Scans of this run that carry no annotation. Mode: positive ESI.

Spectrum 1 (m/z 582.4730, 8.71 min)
VERY STRONG (above 70% of base peak) at m/z 368.352.
MEDIUM (10-30%) at m/z 311.296 369.354 582.472.
WEAK (below 10%) at m/z 312.302 394.367.

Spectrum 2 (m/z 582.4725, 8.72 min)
VERY STRONG (above 70% of base peak) at m/z 368.351.
STRONG (30-70%) at m/z 369.354.
MEDIUM (10-30%) at m/z 311.297 312.299.
WEAK (below 10%) at m/z 370.354 582.481.

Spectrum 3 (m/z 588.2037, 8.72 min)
VERY STRONG (above 70% of base peak) at m/z 403.205.
STRONG (30-70%) at m/z 570.188.
MEDIUM (10-30%) at m/z 277.070 297.127 299.144 314.184 363.067 368.276 404.215 405.230 417.245 424.355 466.128 467.119 502.334 571.187 577.500 585.345.

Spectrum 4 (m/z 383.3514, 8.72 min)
VERY STRONG (above 70% of base peak) at m/z 302.250.
STRONG (30-70%) at m/z 324.324.
MEDIUM (10-30%) at m/z 188.085 200.133 203.116 210.103 217.155 217.188 249.131 258.234 270.194 303.247 325.326 327.247 381.329.
WEAK (below 10%) at m/z 187.144 212.081 355.298.

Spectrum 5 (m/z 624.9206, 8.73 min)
VERY STRONG (above 70% of base peak) at m/z 311.295.
MEDIUM (10-30%) at m/z 312.299 622.026 623.294 623.366.
WEAK (below 10%) at m/z 193.125 222.142 253.114 299.293 340.167 421.254 448.124 478.167 521.386 609.023 609.366 621.380 622.383.

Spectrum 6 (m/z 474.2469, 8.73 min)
VERY STRONG (above 70% of base peak) at m/z 191.143 418.183 474.245.
MEDIUM (10-30%) at m/z 419.187.
WEAK (below 10%) at m/z 173.135 192.148 268.078 269.076 324.148 420.189.

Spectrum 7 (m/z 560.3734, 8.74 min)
VERY STRONG (above 70% of base peak) at m/z 173.132.
MEDIUM (10-30%) at m/z 174.134 185.134 278.179 448.304 556.435.
WEAK (below 10%) at m/z 211.093 243.142 255.198 279.171 311.290 423.281 443.258 449.249 480.301 557.404 558.418 558.464.

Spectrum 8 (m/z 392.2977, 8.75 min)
VERY STRONG (above 70% of base peak) at m/z 181.106 293.194.
MEDIUM (10-30%) at m/z 186.090 194.076 223.118 275.185 294.210 350.344 369.256.
WEAK (below 10%) at m/z 191.086 192.021 195.140 207.114 238.171 275.163 276.185 295.203 296.206.

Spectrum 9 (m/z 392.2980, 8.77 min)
VERY STRONG (above 70% of base peak) at m/z 293.194.
STRONG (30-70%) at m/z 181.107 275.181 294.196.
MEDIUM (10-30%) at m/z 176.100 177.091 195.119 197.095 199.150 202.171 278.253 293.162 293.304 336.338 392.293.
WEAK (below 10%) at m/z 207.120 224.128 230.934.

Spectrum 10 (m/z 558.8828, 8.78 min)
VERY STRONG (above 70% of base peak) at m/z 311.294.
MEDIUM (10-30%) at m/z 312.295.
WEAK (below 10%) at m/z 180.105 226.045 282.279 312.380 482.276 493.378 556.425.

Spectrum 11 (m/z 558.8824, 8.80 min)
VERY STRONG (above 70% of base peak) at m/z 311.293.
MEDIUM (10-30%) at m/z 189.972 191.112 232.173 233.174 263.129 284.968 308.199 323.293 355.067 359.345 361.217 377.195 429.238 542.430 553.343 556.567.
WEAK (below 10%) at m/z 433.255.

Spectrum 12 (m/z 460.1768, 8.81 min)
VERY STRONG (above 70% of base peak) at m/z 237.127.
STRONG (30-70%) at m/z 356.115.
MEDIUM (10-30%) at m/z 209.132 293.194 404.100.
WEAK (below 10%) at m/z 167.993 222.105 235.107 238.133 294.193 300.049 325.184 332.254 357.111 357.145 358.111 457.273 457.421.

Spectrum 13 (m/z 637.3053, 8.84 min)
VERY STRONG (above 70% of base peak) at m/z 637.303.
STRONG (30-70%) at m/z 393.086.
MEDIUM (10-30%) at m/z 337.024 394.091 525.165 581.247.
WEAK (below 10%) at m/z 189.123 219.101 227.049 368.349 392.392 419.329 431.149 480.321 525.201 553.408 583.243 618.355.

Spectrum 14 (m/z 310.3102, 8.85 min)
VERY STRONG (above 70% of base peak) at m/z 227.066 310.307.
STRONG (30-70%) at m/z 256.263.
MEDIUM (10-30%) at m/z 198.183 200.208 218.866 220.865 228.063 228.233 230.237 237.118 251.108 257.285 266.175.
WEAK (below 10%) at m/z 204.897 294.189.

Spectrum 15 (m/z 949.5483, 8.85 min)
VERY STRONG (above 70% of base peak) at m/z 949.549.
WEAK (below 10%) at m/z 193.047 207.989 311.290 312.305 315.855 322.183 360.142 363.342 389.231 390.228 505.396 551.034 575.511 746.480 782.561 805.566 904.489.

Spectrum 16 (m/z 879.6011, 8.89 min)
VERY STRONG (above 70% of base peak) at m/z 879.600.
WEAK (below 10%) at m/z 193.087 243.215 282.066 283.020 305.976 311.294 312.296 313.305 469.292 502.322 503.330 519.395 599.497 651.368 656.278 662.541 877.581.

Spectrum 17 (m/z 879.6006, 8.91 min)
VERY STRONG (above 70% of base peak) at m/z 879.601.
MEDIUM (10-30%) at m/z 502.323 760.488.
WEAK (below 10%) at m/z 283.023 295.972 311.294 313.300 373.357 462.775 503.347 523.408 535.283 537.227 558.230 575.502 576.500 621.485 751.527.

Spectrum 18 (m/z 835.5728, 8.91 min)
VERY STRONG (above 70% of base peak) at m/z 835.574.
MEDIUM (10-30%) at m/z 575.500.
WEAK (below 10%) at m/z 264.241 296.971 311.294 312.298 313.298 356.326 483.177 485.323 573.472 576.506 577.499 613.291 746.475 778.533 807.995 833.491.

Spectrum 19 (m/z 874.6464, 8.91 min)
VERY STRONG (above 70% of base peak) at m/z 311.293.
STRONG (30-70%) at m/z 502.332.
MEDIUM (10-30%) at m/z 275.970 293.977 312.300 443.369 504.341 599.504.
WEAK (below 10%) at m/z 283.139 285.199 294.282 310.103 353.308 446.166 485.349 503.338 573.521 600.517.

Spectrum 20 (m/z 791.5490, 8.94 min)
VERY STRONG (above 70% of base peak) at m/z 791.547.
WEAK (below 10%) at m/z 176.094 184.071 239.235 311.293 312.298 313.294 362.336 428.204 575.497 577.514 577.568 606.544 621.483 622.492 746.487 751.628 782.559.

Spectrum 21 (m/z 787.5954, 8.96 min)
VERY STRONG (above 70% of base peak) at m/z 184.073.
MEDIUM (10-30%) at m/z 185.076 311.293.
WEAK (below 10%) at m/z 186.077 312.298 783.575.

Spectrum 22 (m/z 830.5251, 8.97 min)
VERY STRONG (above 70% of base peak) at m/z 641.355 813.499.
STRONG (30-70%) at m/z 814.502.
MEDIUM (10-30%) at m/z 339.181 413.220 575.500 642.354 659.364.
WEAK (below 10%) at m/z 185.077 229.145 357.197 457.278 576.503 599.507 643.375 660.378 813.589 815.503.

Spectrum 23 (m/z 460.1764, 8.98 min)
VERY STRONG (above 70% of base peak) at m/z 237.127.
STRONG (30-70%) at m/z 189.127 404.113.
MEDIUM (10-30%) at m/z 238.131 460.176.
WEAK (below 10%) at m/z 223.112 405.114.

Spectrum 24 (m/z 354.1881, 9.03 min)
VERY STRONG (above 70% of base peak) at m/z 354.190.
STRONG (30-70%) at m/z 228.047.
MEDIUM (10-30%) at m/z 268.076.
WEAK (below 10%) at m/z 229.050 230.045 236.125 252.087 254.060 269.080 283.099.

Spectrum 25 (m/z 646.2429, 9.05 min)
VERY STRONG (above 70% of base peak) at m/z 438.175.
MEDIUM (10-30%) at m/z 439.177 440.171 646.242.
WEAK (below 10%) at m/z 361.975.

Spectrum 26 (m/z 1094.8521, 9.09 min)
VERY STRONG (above 70% of base peak) at m/z 496.356.
STRONG (30-70%) at m/z 497.355 1094.857.
MEDIUM (10-30%) at m/z 804.555 805.557.
WEAK (below 10%) at m/z 255.149 285.240 305.852 532.345 547.373 549.483 567.394 608.271 648.222 655.256 755.388 776.433 810.474.

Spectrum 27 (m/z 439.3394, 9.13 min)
VERY STRONG (above 70% of base peak) at m/z 439.340.
MEDIUM (10-30%) at m/z 338.341.
WEAK (below 10%) at m/z 197.133 201.166 202.169 215.053 216.043 216.111 219.133 224.106 241.157 257.274 271.204 277.156 282.799 339.351 424.238 437.339.

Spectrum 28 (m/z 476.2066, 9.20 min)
VERY STRONG (above 70% of base peak) at m/z 420.146 476.211.
STRONG (30-70%) at m/z 239.144 364.085.
MEDIUM (10-30%) at m/z 167.995 169.104 199.965 251.123 253.158 260.020 266.210 286.033 316.080 317.088 364.357 365.081 373.152 381.312.

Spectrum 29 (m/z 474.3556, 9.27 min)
VERY STRONG (above 70% of base peak) at m/z 474.354.
STRONG (30-70%) at m/z 362.228.
MEDIUM (10-30%) at m/z 363.237.
WEAK (below 10%) at m/z 194.145 197.086 242.192 250.104 269.110 303.227 308.316 329.091 364.234 364.357 366.367 380.975 387.220 391.325 394.342.

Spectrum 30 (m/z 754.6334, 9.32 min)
VERY STRONG (above 70% of base peak) at m/z 364.357.
MEDIUM (10-30%) at m/z 365.360 393.298.
WEAK (below 10%) at m/z 366.367.

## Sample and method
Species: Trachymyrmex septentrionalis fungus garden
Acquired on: maXis
Method: C18 reversed phase, ESI, maXis Q-TOF
Material: fungus garden
Extract: dichloromethane/methanol
Title: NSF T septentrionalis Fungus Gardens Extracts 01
